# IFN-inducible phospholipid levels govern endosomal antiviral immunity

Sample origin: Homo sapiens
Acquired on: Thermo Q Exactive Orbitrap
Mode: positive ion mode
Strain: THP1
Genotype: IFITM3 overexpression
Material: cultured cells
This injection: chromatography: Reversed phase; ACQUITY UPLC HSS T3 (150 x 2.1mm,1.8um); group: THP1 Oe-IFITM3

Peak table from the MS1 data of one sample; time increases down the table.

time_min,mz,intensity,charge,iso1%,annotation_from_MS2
7.76,146.1540,5.6e5,-,-,C8H20NO+
7.83,444.3795,1.1e6,1,26,
7.83,228.1959,3.7e5,1,14,C13H26NO2+
8.15,235.2379,3.6e6,1,13,
8.15,249.2535,2.6e6,1,14,
8.15,221.2224,1.4e6,1,11,
8.15,263.2692,7.7e5,1,15,C14H35N2O2+
8.15,310.3104,3.4e5,1,21,
8.24,156.1577,4.1e5,-,-,
8.39,391.2841,6.9e5,1,25,
8.45,371.3156,5.2e5,1,26,
8.71,170.1540,6.3e5,-,-,
8.81,338.3414,1.0e7,1,24,
8.81,902.5743,1.7e6,1,53,PI 38:5; C47H81O13P [M+NH4]+
8.81,625.5186,1.0e6,1,46,
8.81,360.3233,8.1e5,1,22,
8.81,907.5297,7.6e5,1,49,
8.81,885.5478,5.2e5,1,52,
8.81,675.6756,3.3e5,1,53,
8.93,854.5750,5.6e5,1,48,PI 34:1; C43H81O13P [M+NH4]+
8.93,859.5302,3.6e5,1,50,
8.98,577.5185,1.5e6,1,42,
8.98,766.5588,1.2e6,1,44,PG 34:1; C40H77O10P [M+NH4]+
8.98,771.5137,6.0e5,1,46,C40H77O10P [M+Na]+
8.98,885.5453,4.4e5,1,49,
9.01,749.5318,3.4e5,1,42,
9.03,904.5896,4.7e6,1,52,
9.03,627.5340,3.0e6,1,43,
9.03,909.5449,1.6e6,1,49,
9.03,887.5631,1.6e6,1,49,
9.03,603.5341,1.0e6,1,42,
9.03,880.5900,1.0e6,1,50,
9.03,863.5635,4.2e5,1,51,
9.04,675.5428,8.9e5,1,40,SM 32:1;O2; C37H75N2O6P [M+H]+
9.04,678.5059,5.7e5,1,41,PC 28:0; C36H72NO8P [M+H]+
9.06,930.6054,7.0e5,1,55,
9.06,653.5497,4.3e5,1,43,
9.13,701.5586,7.8e5,1,44,SM 34:2;O2; C39H77N2O6P [M+H]+
9.13,1227.7569,5.8e5,1,64,
9.13,1249.7386,4.0e5,1,66,
9.15,762.5282,4.2e5,1,42,PS 34:1; C40H76NO10P [M+H]+
9.16,906.6056,2.1e6,1,52,
9.16,629.5498,1.6e6,1,47,
9.16,911.5610,8.2e5,1,53,
9.16,889.5793,7.1e5,1,51,
9.18,704.5220,6.5e5,1,43,PC 30:1; C38H74NO8P [M+H]+
9.21,788.5432,8.6e5,1,48,PS 36:2; C42H78NO10P [M+H]+
9.21,838.5585,4.9e5,1,51,
9.27,689.5586,1.3e6,1,44,
9.27,730.5376,1.2e6,1,45,PC 32:2; C40H76NO8P [M+H]+
9.27,865.5793,6.1e5,1,48,
9.29,605.5499,1.5e6,1,43,
9.29,882.6058,1.3e6,1,52,
9.29,1024.6771,8.5e5,1,62,
9.29,887.5611,5.9e5,1,49,
9.29,1046.6590,4.0e5,1,57,
9.29,692.5220,3.2e5,1,46,
9.32,447.3466,4.4e5,1,32,
9.33,794.5912,3.5e5,1,49,PG 36:1; C42H81O10P [M+NH4]+
9.36,589.4606,3.3e5,1,34,
9.39,780.5529,3.0e6,1,49,C44H78NO8P [M+H]+
9.39,802.5343,4.6e5,1,44,
9.41,756.5529,4.3e6,1,46,PC 34:3; C42H78NO8P [M+H]+
9.41,718.5375,6.5e5,1,41,
9.41,778.5349,5.7e5,1,49,
9.44,862.6242,6.6e5,1,53,
9.44,806.5683,1.8e6,1,52,C46H81NO8P+
9.46,169.1699,2.5e6,-,-,
9.46,804.5495,3.6e5,1,50,
9.47,782.5680,3.2e6,1,47,C42H82NNaO8P+
9.47,738.5061,1.0e6,1,45,C41H73NO8P+
9.47,744.5531,7.7e5,1,48,C41H79NO8P+
9.47,676.5269,3.4e5,1,39,PC O-29:1; C37H74NO7P [M+H]+
9.49,703.5740,2.2e7,1,43,
9.49,155.1542,7.0e6,-,-,C9H19N2+
9.49,725.5557,2.5e6,1,45,
9.49,790.5583,1.6e6,1,45,
9.49,714.5059,4.6e5,1,40,
9.49,840.6204,3.8e5,1,45,
9.50,706.5372,5.8e6,1,43,PC 30:0; C38H76NO8P [M+H]+
9.50,764.5897,5.9e5,1,44,
9.50,728.5193,5.9e5,1,42,
9.53,764.5216,1.6e6,1,47,C43H75NO8P+
9.55,770.5680,6.7e5,1,47,C43H80NO8P [M+H]+
9.55,741.5260,4.1e5,-,-,
9.58,732.5527,1.9e7,1,44,
9.58,754.5346,2.1e6,1,45,
9.58,790.6053,1.3e6,1,46,
9.58,729.5899,3.8e5,1,46,C41H82N2O6P+
9.60,832.5837,4.7e5,1,54,C48H82NO8P [M+H]+
9.60,702.5423,3.8e5,1,44,
9.61,764.5575,8.0e5,1,51,PC O-36:6; C44H78NO7P [M+H]+
9.63,722.5575,3.3e5,1,28,
9.63,720.5528,1.8e6,-,-,PC 31:0; C39H78NO8P [M+H]+
9.63,705.5893,1.0e6,1,44,SM 34:0;O2; C39H81N2O6P [M+H]+
9.63,700.5713,8.1e5,1,44,HexCer 34:1;O2; C40H77NO8 [M+H]+
9.63,268.9980,3.4e5,-,-,
9.66,728.5577,4.6e5,1,38,C41H78NO7P [M+H]+
9.66,740.5577,4.5e5,1,49,
9.66,758.5679,2.8e7,1,46,
9.66,766.5725,3.4e6,1,49,
9.66,808.5833,3.4e6,1,50,
9.66,169.1697,2.7e6,-,-,
9.66,780.5498,2.2e6,1,50,C42H80NNaO8P+
9.66,690.5059,8.2e5,1,45,
9.68,816.6207,2.3e6,1,53,
9.68,721.5562,7.9e5,-,-,
9.69,717.5897,5.3e5,1,45,
9.69,1480.0697,3.7e5,1,78,
9.71,722.5107,1.5e7,1,44,C41H73NO7P+
9.71,742.5731,1.5e6,1,45,
9.71,744.4928,1.1e6,1,44,
9.72,169.1697,2.8e6,-,-,
9.72,842.6365,1.6e6,1,50,
9.72,834.5990,1.2e6,1,49,
9.72,740.5211,9.5e5,-,-,C41H75NO8P+
9.74,784.5834,1.7e7,1,49,
9.74,806.5656,1.1e6,1,52,
9.74,716.5215,3.0e6,1,43,C39H75NO8P+
9.74,690.5421,1.5e6,1,40,
9.74,698.5110,1.0e6,1,43,
9.77,746.5682,6.5e6,1,46,
9.77,1194.8167,5.1e5,1,87,
9.77,804.6208,4.7e5,1,47,
9.80,742.5374,4.2e6,1,47,
9.80,692.5579,2.4e6,1,41,PC O-30:0; C38H78NO7P [M+H]+
9.80,792.5526,9.7e5,1,51,
9.80,764.5195,4.0e5,1,47,
9.82,792.5885,9.4e5,1,48,
9.82,772.5837,3.4e6,1,48,C43H83NO8P+
9.82,704.5225,3.8e5,1,48,C38H75NO8P+
9.84,810.5986,2.1e6,1,51,C46H84NO8P [M+H]+
9.84,716.5578,1.9e6,1,46,
9.84,770.5086,3.7e5,1,52,
9.84,830.6367,3.4e5,1,49,
9.85,766.5373,8.2e6,1,48,
9.85,748.5264,4.4e6,1,50,
9.85,788.5169,6.8e5,1,48,C43H76NNaO8P+
9.88,704.5576,2.8e6,1,44,PC O-31:1; C39H78NO7P [M+H]+
9.88,736.5266,1.2e6,1,50,C42H75NO7P+
9.88,740.5552,4.6e5,1,45,
9.90,718.5732,8.3e6,1,44,PC O-32:1; C40H80NO7P [M+H]+
9.90,731.6050,2.6e6,1,43,SM 36:1;O2; C41H83N2O6P [M+H]+
9.90,674.5109,1.2e6,1,42,
9.90,776.6261,5.9e5,1,52,
9.90,756.5502,5.0e5,1,41,
9.90,734.5681,8.3e6,1,44,
9.90,768.5883,2.7e6,1,49,PC O-36:4; C44H82NO7P [M+H]+
9.90,742.5732,2.2e6,1,45,
9.90,730.5373,6.1e5,1,48,
9.90,792.6212,6.0e5,1,44,
9.90,798.5981,5.4e5,1,44,C45H85NO8P+
9.90,774.5411,4.4e5,1,48,
9.92,746.5101,3.8e5,1,50,
9.93,724.5262,8.7e6,1,46,
9.93,782.5653,3.1e6,1,47,
9.93,794.6029,2.5e6,1,48,PC O-38:5; C46H84NO7P [M+H]+
9.93,706.5727,1.2e6,1,42,
9.93,1484.1021,6.7e5,1,92,
9.93,834.5986,5.7e5,1,53,PC 40:6; C48H84NO8P [M+H]+
9.93,1478.1506,4.0e5,1,92,
9.93,852.6556,3.5e5,1,49,
9.95,760.5833,8.5e7,1,47,PC 34:1; C42H82NO8P [M+H]+
9.95,818.6361,1.1e7,1,47,
9.95,744.5885,8.5e6,1,46,
9.95,730.5730,1.4e6,1,43,C41H81NO7P+
9.95,184.0730,1.2e6,1,5,
9.95,802.6408,9.7e5,1,58,
9.95,798.5390,4.3e5,1,46,
9.97,700.5263,5.6e6,1,43,
9.98,786.5987,4.0e7,1,49,PC 36:2; C44H84NO8P [M+H]+
9.98,844.6519,4.9e6,1,55,
9.98,792.5519,2.1e6,1,51,
10.00,808.5807,1.5e6,1,53,
10.01,718.5368,7.2e6,1,44,
10.01,748.5839,1.1e6,1,42,
10.01,740.5187,3.2e5,1,47,
10.03,836.6143,1.4e6,1,53,
10.03,776.5572,1.1e6,1,53,C45H79NO7P+
10.03,142.1419,6.3e5,-,-,
10.05,169.1697,3.1e6,-,-,
10.05,770.6041,2.6e6,1,48,
10.05,732.5884,1.6e6,1,48,PC O-33:1; C41H82NO7P [M+H]+
10.05,538.5187,7.9e5,1,35,Cer 34:1;O2; C34H67NO3 [M+H]+
10.05,520.5082,4.8e5,1,35,Cer 34:1;O2; C34H67NO3 [M+H-H2O]+
10.06,750.5418,1.4e7,1,48,
10.06,768.5525,6.5e6,1,47,
10.06,726.5421,3.8e6,1,47,
10.06,772.5241,6.4e5,1,52,
10.06,688.5265,4.8e5,1,49,PC O-30:2; C38H74NO7P [M+H]+
10.08,794.5676,4.4e6,1,49,
10.08,744.5528,1.3e7,1,45,
10.08,814.6277,7.3e5,1,46,
10.11,738.5420,7.7e5,1,45,
10.11,766.5342,7.6e5,1,46,
10.11,774.5992,4.0e6,1,49,
10.11,764.5577,9.0e5,1,52,PC O-36:6; C44H78NO7P [M+H]+
10.11,758.6043,5.7e5,1,49,
10.11,832.6526,4.4e5,1,47,
10.13,714.5423,7.7e5,1,48,
10.14,812.6145,2.3e6,1,52,PC 38:3; C46H86NO8P [M+H]+
10.14,1337.8658,5.0e5,1,73,
10.16,1311.8501,4.5e5,1,75,
10.17,744.5887,3.8e6,1,47,
10.17,720.5890,3.5e6,1,44,
10.17,732.5529,1.7e6,1,46,
10.17,800.6148,9.1e5,1,52,C45H87NO8P+
10.17,802.6415,3.8e5,1,49,
10.19,776.5574,3.9e6,1,49,
10.19,770.5678,3.4e6,1,49,C43H81NO8P+
10.19,820.6186,4.6e5,1,59,
10.21,155.1540,8.5e6,-,-,C9H19N2+
10.21,768.5863,8.2e5,1,48,
10.21,740.5570,4.3e5,1,46,
10.22,746.6042,1.7e7,1,46,
10.22,702.5421,1.1e7,1,43,
10.22,804.6572,1.5e6,1,48,
10.22,724.5243,8.0e5,1,48,C39H76NNaO7P+
10.25,752.5574,9.4e6,1,47,
10.25,774.5410,5.6e5,1,52,
10.27,778.5729,9.0e6,1,48,
10.27,762.5990,1.7e6,1,47,PC 34:0; C42H84NO8P [M+H]+
10.27,796.6195,1.4e6,1,50,
10.27,800.5552,4.9e5,1,51,
10.27,759.6366,4.1e5,1,46,
10.27,822.6342,9.9e5,1,54,PC O-40:5; C48H88NO7P [M+H]+
10.27,1134.7854,4.8e5,1,69,
10.27,128.1264,3.5e5,-,-,
10.29,169.1697,3.2e6,-,-,
10.29,1108.7697,4.6e5,1,74,
10.30,788.6147,1.9e7,1,49,
10.30,728.5577,7.8e6,1,45,
10.30,772.6197,4.9e6,1,49,PC O-36:2; C44H86NO7P [M+H]+
10.30,846.6677,2.1e6,1,52,
10.30,830.6729,5.1e5,1,54,
10.30,734.6039,3.9e5,1,43,
10.32,746.5682,1.7e7,1,47,
10.32,810.5971,6.7e5,1,49,C44H86NNaO8P+
10.32,785.6519,5.0e5,1,51,
10.32,605.5474,3.8e5,1,48,
10.33,816.6454,2.4e6,1,48,PC 38:1; C46H90NO8P [M+H]+
10.33,814.6303,2.0e6,1,48,PC 38:2; C46H88NO8P [M+H]+
10.33,811.6669,9.4e5,1,53,
10.33,768.5503,9.3e5,1,47,
10.35,170.1538,1.1e6,-,-,
10.35,584.5243,4.3e5,1,37,DG 32:1; C35H66O5 [M+NH4]+
10.37,754.5733,4.5e6,1,46,
10.37,764.5730,4.3e6,1,54,
10.37,663.4528,2.8e6,1,49,
10.37,750.5586,2.1e6,1,52,
10.37,716.5579,1.2e6,1,46,PC O-32:2; C40H78NO7P [M+H]+
10.37,721.5060,1.2e6,1,50,
10.37,680.4795,8.2e5,1,45,
10.37,772.5843,5.4e5,1,49,
10.38,760.6202,9.3e5,1,47,PC O-35:1; C43H86NO7P [M+H]+
10.38,972.7332,4.2e5,1,60,
10.40,946.7174,5.8e5,1,58,
10.41,798.6353,7.7e5,1,44,PC O-38:3; C46H88NO7P [M+H]+
10.41,610.5399,6.3e5,1,43,
10.43,1339.8818,7.1e5,1,77,
10.43,1361.8637,3.6e5,1,66,
10.46,780.5896,9.8e5,1,52,
10.46,636.5556,5.9e5,1,48,DG 36:3; C39H70O5 [M+NH4]+
10.49,600.5197,4.4e5,1,47,TG 32:0; C35H66O6 [M+NH4]+
10.51,730.5736,9.9e6,1,45,
10.51,752.5559,1.1e6,1,44,
10.54,1136.8019,9.6e5,1,73,
10.54,748.6203,9.3e5,1,44,
10.55,813.6831,5.3e6,1,52,SM 42:2;O2; C47H93N2O6P [M+H]+
10.55,810.6817,7.2e5,1,52,
10.57,784.6652,1.1e6,1,48,HexCer 40:1;O2; C46H89NO8 [M+H]+
10.57,835.6652,3.9e5,1,53,C47H93N2NaO6P+
10.57,774.6358,4.4e6,1,50,PC O-36:1; C44H88NO7P [M+H]+
10.57,787.6677,2.4e6,1,50,
10.57,756.5893,5.6e5,1,49,C43H83NO7P+
10.60,586.5401,4.7e5,1,41,DG 32:0; C35H68O5 [M+NH4]+
10.62,612.5557,2.8e6,1,41,DG 34:1; C37H70O5 [M+NH4]+
10.62,617.5110,4.6e5,1,43,
10.62,818.6623,4.2e5,1,52,
10.62,577.5185,3.9e5,1,46,C37H69O4+
10.62,313.2733,3.9e5,1,20,
10.63,339.2890,5.6e5,1,23,C21H39O3+
10.65,638.5713,2.5e6,1,44,DG 36:2; C39H72O5 [M+NH4]+
10.65,974.7492,1.1e6,1,59,
10.65,643.5267,4.1e5,1,40,
10.74,801.6846,5.9e5,1,56,
10.74,628.5510,6.4e5,1,45,C37H74NO6+
10.77,758.6050,5.8e5,1,50,C43H85NO7P+
10.80,812.6966,2.5e6,1,50,HexCer 42:1;O2; C48H93NO8 [M+H]+
10.80,834.6778,6.7e5,1,52,
10.80,794.6860,3.8e5,1,63,
10.83,614.5714,5.1e5,1,43,DG 34:0; C37H72O5 [M+NH4]+
10.86,640.5870,2.1e6,1,42,DG 36:1; C39H74O5 [M+NH4]+
10.86,645.5424,4.2e5,1,40,
10.88,815.6991,4.4e6,1,53,SM 42:1;O2; C47H95N2O6P [M+H]+
10.88,648.6285,7.7e5,1,50,Cer 42:2;O2; C42H81NO3 [M+H]+
10.88,837.6815,4.7e5,1,54,
10.89,622.6130,4.6e5,1,47,Cer 40:1;O2; C40H79NO3 [M+H]+
10.97,656.5820,7.7e5,1,48,TG 36:0; C39H74O6 [M+NH4]+
11.09,141.1385,7.9e6,-,-,
11.09,169.1698,3.7e6,-,-,
11.09,183.1855,2.4e6,-,-,C11H23N2+
11.09,650.6441,1.8e6,1,43,Cer 42:1;O2; C42H83NO3 [M+H]+
11.09,632.6336,6.8e5,1,44,Cer 42:1;O2; C42H83NO3 [M+H-H2O]+
11.09,708.6972,3.5e5,1,44,
11.14,757.6480,3.7e5,1,55,
11.14,800.7152,3.7e5,1,50,
11.15,699.5948,1.1e6,1,48,
11.15,684.6132,7.9e5,1,46,TG 38:0; C41H78O6 [M+NH4]+
11.17,170.1539,1.4e6,-,-,
11.32,712.6443,6.9e5,1,49,C43H86NO6+
11.34,183.1855,2.5e6,1,12,C11H23N2+
11.34,156.1575,9.9e5,-,-,
11.34,369.3514,7.6e5,1,30,
11.34,367.3358,4.7e5,1,26,
11.34,170.1731,4.2e5,1,6,
11.49,740.6757,6.0e5,1,51,
11.50,766.6913,5.0e5,1,53,C47H92NO6+
11.52,792.7068,4.7e5,1,54,
11.53,818.7224,3.5e5,1,55,
11.58,880.7166,1.1e6,1,69,
11.61,155.1542,1.0e7,-,-,C9H19N2+
11.61,768.7067,6.8e5,1,53,
11.64,794.7222,9.5e5,1,54,
11.64,820.7379,1.3e6,1,56,
11.64,846.7535,1.1e6,1,58,TG 50:3; C53H96O6 [M+NH4]+
11.64,700.6265,5.2e5,1,47,
11.66,872.7690,1.2e6,1,60,
11.67,898.7846,9.0e5,1,63,TG 54:5; C57H100O6 [M+NH4]+
11.67,782.7223,4.9e5,1,53,
11.69,808.7379,5.1e5,1,52,
11.70,834.7534,5.3e5,1,60,C52H100NO6+
11.70,142.1226,4.0e5,-,-,
11.70,860.7690,3.6e5,1,61,
11.72,155.1541,1.0e7,1,10,C9H19N2+
11.72,141.1385,8.3e6,-,-,
11.72,169.1698,3.9e6,-,-,
11.72,127.1231,3.8e6,1,0,
11.72,170.1539,1.7e6,-,-,
11.75,796.7377,8.6e5,1,56,TG 46:0; C49H94O6 [M+NH4]+
11.76,874.7843,4.3e6,1,62,
11.76,848.7687,3.9e6,1,58,TG 50:2; C53H98O6 [M+NH4]+
11.76,822.7532,1.9e6,1,57,TG 48:1; C51H96O6 [M+NH4]+
11.78,900.7999,2.6e6,1,64,
11.78,926.8154,4.1e5,1,67,
11.81,862.7846,1.0e6,1,60,
11.81,836.7690,7.2e5,1,55,
11.81,810.7533,5.9e5,1,55,
11.81,888.8002,6.8e5,1,67,
11.84,170.1538,1.6e6,-,-,
11.84,153.1386,5.8e5,-,-,C9H17N2+
11.86,156.1383,8.3e5,-,-,C9H18NO+
11.87,876.8000,6.9e6,1,62,TG 52:2; C55H102O6 [M+NH4]+
11.87,902.8154,5.0e6,1,62,TG 54:3; C57H104O6 [M+NH4]+
11.87,850.7845,2.2e6,1,61,
11.87,142.1419,7.4e5,-,-,
11.87,824.7689,5.6e5,1,60,
11.90,928.8312,4.9e5,1,67,TG 56:4; C59H106O6 [M+NH4]+
11.93,890.8158,9.0e5,1,59,TG 53:2; C56H104O6 [M+NH4]+
11.93,864.8003,5.7e5,1,64,TG 51:1; C54H102O6 [M+NH4]+
11.99,834.7897,3.5e5,1,66,
12.01,904.8314,4.2e6,1,63,TG 54:2; C57H106O6 [M+NH4]+
12.01,878.8159,1.6e6,1,62,
12.01,930.8471,5.5e5,1,66,
12.12,836.8053,6.7e5,1,59,C53H102O5 [M+NH4]+
12.12,862.8209,6.7e5,1,60,
12.19,169.1699,3.4e6,-,-,
12.19,170.1539,1.5e6,-,-,C10H20NO+
12.27,864.8367,3.6e5,1,63,
13.42,296.0677,5.5e5,1,12,
13.44,220.0365,2.9e6,1,5,
13.44,234.0522,2.4e6,1,5,
13.44,225.0324,1.8e6,1,5,
13.44,170.1288,1.5e6,1,8,
13.44,239.0479,1.1e6,1,7,
13.44,140.9858,1.0e6,1,4,
13.44,217.0621,9.6e5,1,6,
13.44,234.0886,8.0e5,1,7,
13.44,130.1591,7.8e5,1,10,C8H20N+
13.44,229.0282,7.0e5,-,-,
13.44,278.0895,6.7e5,1,7,
13.44,174.0310,6.6e5,-,-,
13.44,131.1544,6.4e5,1,7,
13.44,179.0269,5.3e5,-,-,
13.44,160.0167,5.0e5,1,5,
13.44,157.0045,4.3e5,-,-,
13.44,134.0998,3.8e5,-,-,
13.44,243.0439,3.8e5,-,-,
13.44,215.0576,3.8e5,-,-,
13.44,198.0311,3.5e5,-,-,
13.45,146.1539,1.6e6,1,9,C8H20NO+
13.45,233.0544,1.5e6,1,6,
13.45,248.0652,4.3e5,-,-,
13.45,277.2849,4.3e5,1,17,
13.45,224.0259,4.2e5,-,-,
13.45,159.0190,4.2e5,-,-,
13.47,235.2379,2.3e7,1,13,
13.47,132.1383,1.9e7,1,0,C7H18NO+
13.47,249.2535,1.8e7,1,14,
13.47,263.2692,4.8e6,1,15,
